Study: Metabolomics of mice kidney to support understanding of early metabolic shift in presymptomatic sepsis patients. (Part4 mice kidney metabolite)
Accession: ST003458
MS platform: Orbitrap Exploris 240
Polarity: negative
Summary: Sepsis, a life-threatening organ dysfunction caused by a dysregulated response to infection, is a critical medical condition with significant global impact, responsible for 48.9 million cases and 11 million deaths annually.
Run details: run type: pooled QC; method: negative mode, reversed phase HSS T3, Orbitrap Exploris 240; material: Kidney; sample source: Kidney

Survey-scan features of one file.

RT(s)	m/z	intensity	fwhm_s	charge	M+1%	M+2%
355	279.084	1.0e5	3	-	-	-
355	724.820	9.3e4	3	2	71	-
355	391.198	6.4e4	3	-	-	-
355	443.176	6.0e4	3	-	-	-
355	408.176	5.8e4	3	-	-	-
355	329.183	5.7e4	3	-	-	-
355	215.869	3.1e5	15	-	-	-
355	125.873	3.0e5	15	-	-	-
355	132.868	2.4e5	21	-	-	-
355	217.866	2.1e5	15	-	-	-
355	227.894	1.8e5	19	-	-	-
355	137.899	1.8e5	20	-	-	-
355	229.874	1.7e5	19	-	-	-
355	239.903	1.6e5	21	-	-	-
355	211.918	1.5e5	19	-	-	-
355	219.845	1.2e5	15	-	-	-
355	459.171	1.1e5	3	-	-	-
355	430.181	8.5e4	3	-	-	-
355	677.332	8.2e4	3	-	-	-
355	197.902	7.8e4	11	-	-	-
355	318.110	7.3e4	3	-	-	-
355	381.155	6.1e4	3	-	-	-
355	352.164	5.8e4	3	-	-	-
356	127.870	2.0e5	15	-	-	-
356	497.237	9.7e4	3	-	-	-
356	205.840	7.8e4	11	-	-	-
356	248.887	7.2e4	21	-	-	-
357	343.130	1.3e5	3	-	-	-
357	345.177	9.2e4	5	-	-	-
357	533.346	9.1e4	2	-	-	-
357	93.035	9.0e4	3	-	-	-
357	302.136	8.8e4	3	-	-	-
357	358.198	8.7e4	3	-	-	-
357	711.283	8.1e4	3	2	76	-
357	167.928	7.5e4	19	-	-	-
357	149.887	7.1e4	21	-	-	-
357	354.020	2.9e5	3	-	-	-
357	356.017	1.9e5	3	-	-	-
357	311.107	1.8e5	3	-	-	-
357	355.028	1.6e5	3	-	-	-
357	253.119	1.6e5	3	-	-	-
357	366.046	1.5e5	3	-	-	-
357	329.081	1.4e5	3	-	-	-
357	319.052	1.3e5	3	-	-	-
357	286.177	1.3e5	3	-	-	-
357	558.237	1.2e5	3	-	-	-
357	343.149	9.0e4	2	-	-	-
357	386.204	8.6e4	3	-	-	-
357	357.025	8.6e4	3	-	-	-
357	297.143	6.7e4	2	-	-	-
357	826.936	6.6e4	3	2	83	-
357	328.073	5.7e4	3	-	-	-
358	248.079	9.1e4	3	-	-	-
358	294.084	8.2e4	3	-	-	-
358	421.209	7.3e4	3	-	-	-
358	322.154	6.7e4	3	-	-	-
358	372.944	6.1e4	3	-	-	-
359	332.146	1.7e5	3	-	-	-
359	678.278	1.4e5	3	1	32	-
359	865.383	1.3e5	3	1	37	45
359	707.840	9.9e4	3	2	75	-
359	700.364	8.6e4	3	-	-	-
359	664.347	8.4e4	3	2	85	-
359	422.194	6.7e4	3	-	-	-
359	330.204	3.6e5	3	1	16	-
359	641.345	1.9e5	3	2	79	-
359	241.119	1.8e5	3	-	-	-
359	373.123	1.7e5	3	-	-	-
359	358.047	1.3e5	3	1	25	-
359	281.112	9.5e4	3	-	-	-
359	348.018	9.0e4	3	-	-	-
359	313.049	7.6e4	3	-	-	-
359	444.196	6.7e4	5	-	-	-
360	868.413	2.2e5	3	2	103	-
360	187.061	2.1e5	3	-	-	-
360	186.077	1.1e5	4	-	-	-
360	494.225	6.2e4	3	-	-	-
360	275.949	5.7e4	3	-	-	-
361	359.107	1.7e5	3	-	-	-
361	130.087	1.6e5	3	-	-	-
361	267.096	9.8e4	3	-	-	-
361	471.207	8.2e4	3	-	-	-
361	344.031	7.9e4	3	-	-	-
361	338.149	7.5e4	5	-	-	-
361	345.039	6.2e4	3	-	-	-
362	300.193	2.8e5	3	1	17	-
362	227.997	1.7e5	3	-	-	-
362	414.186	1.6e5	3	-	-	-
362	288.157	1.1e5	3	-	-	-
362	332.125	9.8e4	3	-	-	-
362	651.781	8.1e4	3	-	-	-
362	843.494	7.4e4	2	-	-	-
362	762.884	7.2e4	3	-	-	-
363	371.230	2.6e5	3	1	20	-
363	240.135	6.7e4	3	-	-	-
363	330.167	6.4e4	3	-	-	-
363	315.167	6.1e4	3	-	-	-
363	227.140	3.0e5	16	-	-	-
363	319.097	2.3e5	3	-	-	-
363	408.077	2.0e5	3	-	-	-
